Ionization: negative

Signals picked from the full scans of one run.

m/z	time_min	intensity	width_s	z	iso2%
162.980	4.11	1.0e1	5	-	-
586.227	4.12	6.1e0	4	-	-
371.112	4.13	1.9e1	3	-	-
206.972	4.14	1.3e1	8	-	-
100.933	4.14	8.0e0	4	-	-
117.926	4.14	6.1e0	3	-	-
178.981	4.14	9.9e0	9	-	-
103.924	4.15	1.3e1	6	-	-
162.985	4.15	1.3e1	8	-	-
455.088	4.15	1.0e1	4	-	-
1298.367	4.15	5.1e0	4	-	-
825.239	4.16	5.1e1	3	-	-
385.102	4.16	2.6e1	5	-	-
431.203	4.16	1.9e1	4	-	-
959.379	4.16	1.8e1	3	-	-
675.104	4.16	1.3e1	3	-	-
115.920	4.16	1.0e1	7	-	-
975.415	4.16	7.1e0	4	-	-
827.258	4.17	1.7e1	2	-	-
655.235	4.17	1.4e1	3	-	-
917.213	4.17	9.1e0	4	-	-
455.078	4.17	7.1e0	7	-	-
433.202	4.18	3.0e1	5	-	-
452.037	4.18	9.3e0	4	-	-
112.988	4.18	9.1e0	5	-	-
128.034	4.19	6.0e0	4	-	-
102.952	4.19	1.8e1	3	-	-
534.164	4.19	1.3e1	5	-	-
133.016	4.20	2.1e1	4	-	-
152.049	4.20	9.1e0	6	-	-
164.047	4.21	1.6e1	4	-	-
725.187	4.21	7.1e0	5	-	-
137.010	4.22	5.2e1	72	-	-
770.195	4.22	3.0e1	3	-	-
163.044	4.22	1.5e1	3	-	-
739.210	4.23	2.3e1	4	-	-
635.267	4.23	8.1e0	4	-	-
1075.380	4.24	1.2e1	4	-	-
714.237	4.24	8.2e0	4	-	-
146.945	4.25	1.4e1	4	-	-
518.159	4.26	4.6e1	3	-	-
647.056	4.26	3.8e1	4	-	-
650.100	4.26	1.4e1	4	-	-
595.549	4.26	1.3e1	3	-	-
813.295	4.26	1.2e1	3	-	-
372.037	4.27	1.9e1	6	-	-
195.067	4.27	1.2e1	3	-	-
734.073	4.27	1.0e1	3	-	-
959.335	4.27	7.1e0	5	-	-
968.180	4.28	4.0e1	2	-	-
115.920	4.28	1.5e1	5	-	-
688.059	4.28	1.2e1	5	-	-
421.043	4.29	4.3e1	4	-	-
335.042	4.29	3.9e1	4	-	-
161.048	4.29	2.7e1	4	-	-
431.196	4.29	2.0e1	5	-	-
391.082	4.29	1.9e1	5	-	-
113.026	4.30	1.9e1	3	-	-
872.338	4.30	1.7e1	3	-	-
455.102	4.30	8.1e0	5	-	-
774.984	4.30	6.1e0	5	-	-
871.310	4.30	3.0e1	4	-	-
551.165	4.30	6.6e0	4	-	-
663.222	4.31	1.5e1	7	-	-
581.189	4.32	5.6e1	3	-	-
112.984	4.32	6.1e0	9	-	-
828.310	4.32	5.1e0	6	-	-
145.924	4.34	6.7e0	5	-	-
101.940	4.35	7.1e0	3	-	-
944.359	4.36	2.5e1	4	-	-
162.986	4.36	1.4e1	7	-	-
519.166	4.36	1.4e1	4	-	-
863.233	4.36	1.2e1	4	-	-
777.254	4.36	4.4e1	10	-	-
125.100	4.36	8.1e0	3	-	-
943.340	4.37	5.6e1	5	-	-
591.173	4.37	3.2e1	3	-	-
117.929	4.37	1.1e1	5	-	-
857.281	4.37	9.7e0	6	-	-
812.278	4.37	8.1e0	5	-	-
612.173	4.37	5.1e0	3	-	-
903.267	4.37	5.1e0	3	-	-
160.895	4.37	4.1e0	6	-	-
740.211	4.38	3.1e1	3	-	-
442.275	4.38	8.2e0	4	-	-
859.286	4.38	6.1e0	4	-	-
352.835	4.38	4.1e0	4	-	-
478.082	4.39	2.9e1	3	-	-
852.155	4.39	1.5e1	4	-	-
173.873	4.39	1.3e1	5	-	-
733.265	4.39	9.0e0	3	-	-
846.263	4.39	6.1e0	6	-	-
385.189	4.40	5.9e1	3	-	-
829.314	4.40	3.8e1	4	-	-
633.256	4.40	2.9e1	4	-	-
698.197	4.40	8.1e0	3	-	-
118.996	4.40	8.1e0	3	-	-
613.171	4.40	4.1e0	4	-	-
183.019	4.41	1.5e1	5	-	-
178.979	4.41	1.2e1	6	-	-
134.988	4.42	1.4e1	6	-	-
777.258	4.43	3.9e1	7	-	-
581.181	4.43	2.7e1	4	-	-
103.920	4.43	1.6e1	12	-	-
870.299	4.43	6.1e0	4	-	-
329.135	4.44	4.7e1	5	-	-
359.147	4.44	3.4e1	3	-	-
195.068	4.44	9.1e0	4	-	-
591.160	4.44	8.1e0	3	-	-
802.242	4.44	6.1e0	5	-	-
164.892	4.45	4.1e0	5	-	-
739.203	4.46	3.5e1	3	-	-
367.172	4.46	7.6e0	4	-	-
851.248	4.47	2.2e1	4	-	-
826.267	4.47	7.1e0	3	-	-
828.312	4.47	3.5e1	3	-	-
989.317	4.47	4.1e0	4	-	-
829.309	4.48	5.8e1	3	-	-
618.248	4.48	2.1e1	3	-	-
845.287	4.48	1.9e1	3	-	-
206.973	4.48	1.7e1	6	-	-
118.995	4.50	8.8e0	4	-	-
112.984	4.50	7.1e0	4	-	-
1027.281	4.52	8.1e0	4	-	-
777.244	4.52	2.8e1	7	-	-
184.871	4.52	1.1e1	3	-	-
100.936	4.52	9.1e0	8	-	-
525.045	4.53	4.2e1	4	-	-
529.974	4.53	3.8e1	4	-	-
980.082	4.53	2.9e1	3	-	-
587.220	4.53	2.6e1	4	-	-
926.148	4.53	2.2e1	3	-	-
481.829	4.53	1.0e1	3	-	-
739.191	4.54	6.0e1	3	-	-
548.987	4.54	2.5e1	2	-	-
154.054	4.54	2.3e1	3	-	-
739.203	4.55	5.1e1	5	-	-
372.042	4.56	1.4e1	5	-	-
173.873	4.58	1.1e1	3	-	-
173.868	4.58	9.1e0	6	-	-
576.801	4.60	1.5e1	4	-	-
871.305	4.60	1.1e1	8	-	-
619.106	4.60	6.5e0	4	-	-
640.148	4.61	4.2e1	3	-	-
647.118	4.61	2.2e1	4	-	-
729.039	4.61	1.9e1	3	-	-
419.112	4.61	1.2e1	4	-	-
591.153	4.61	1.0e1	3	-	-
630.060	4.62	4.3e1	3	-	-
431.098	4.62	3.7e1	3	-	-
603.602	4.62	3.0e1	2	-	-
101.935	4.62	7.4e0	4	-	-
843.293	4.62	4.1e0	4	-	-
633.273	4.63	4.4e1	4	-	-
960.378	4.63	2.0e1	4	-	-
707.112	4.63	2.0e1	4	-	-
419.128	4.63	1.5e1	5	-	-
117.927	4.63	1.3e1	3	-	-
719.068	4.63	9.7e0	3	-	-
567.193	4.66	1.5e1	3	-	-
403.137	4.67	4.5e1	4	-	-
183.014	4.68	1.2e1	6	-	-
480.065	4.68	1.0e1	2	-	-
635.253	4.69	1.7e1	3	-	-
620.111	4.69	5.9e1	5	-	-
777.264	4.70	1.4e1	7	-	-
803.228	4.71	1.7e1	4	-	-
795.254	4.71	9.2e0	3	-	-
717.275	4.72	5.6e1	3	-	-
102.951	4.73	3.3e1	12	-	-
747.253	4.73	9.1e0	4	-	-
510.190	4.74	9.1e0	3	-	-
161.045	4.75	1.3e1	6	-	-
973.319	4.75	8.1e0	3	-	-
585.191	4.77	5.2e1	3	-	-
820.288	4.77	2.2e1	3	-	-
978.266	4.77	1.2e1	5	-	-
581.177	4.77	7.1e0	4	-	-
207.012	4.78	3.3e1	4	-	-
855.310	4.78	2.5e1	2	-	-
206.971	4.79	1.6e1	4	-	-
745.272	4.80	8.0e0	3	-	-
193.053	4.80	5.0e1	4	-	-
562.054	4.80	4.6e1	3	-	-
559.044	4.80	2.1e1	4	-	-
535.176	4.80	1.9e1	5	-	-
807.273	4.81	1.9e1	5	-	-
701.193	4.82	3.0e1	4	-	-
101.024	4.82	9.1e0	4	-	-
925.283	4.82	8.1e0	6	-	-
183.013	4.83	1.9e1	6	-	-
117.929	4.83	9.1e0	4	-	-
134.989	4.84	1.3e1	19	-	-
103.924	4.84	1.1e1	5	-	-
585.186	4.85	4.1e1	6	-	-
447.052	4.85	1.2e1	5	-	-
965.313	4.86	4.6e1	3	-	-
537.321	4.86	1.8e1	6	-	-
261.136	4.86	1.3e1	2	-	-
193.046	4.89	5.4e1	4	-	-
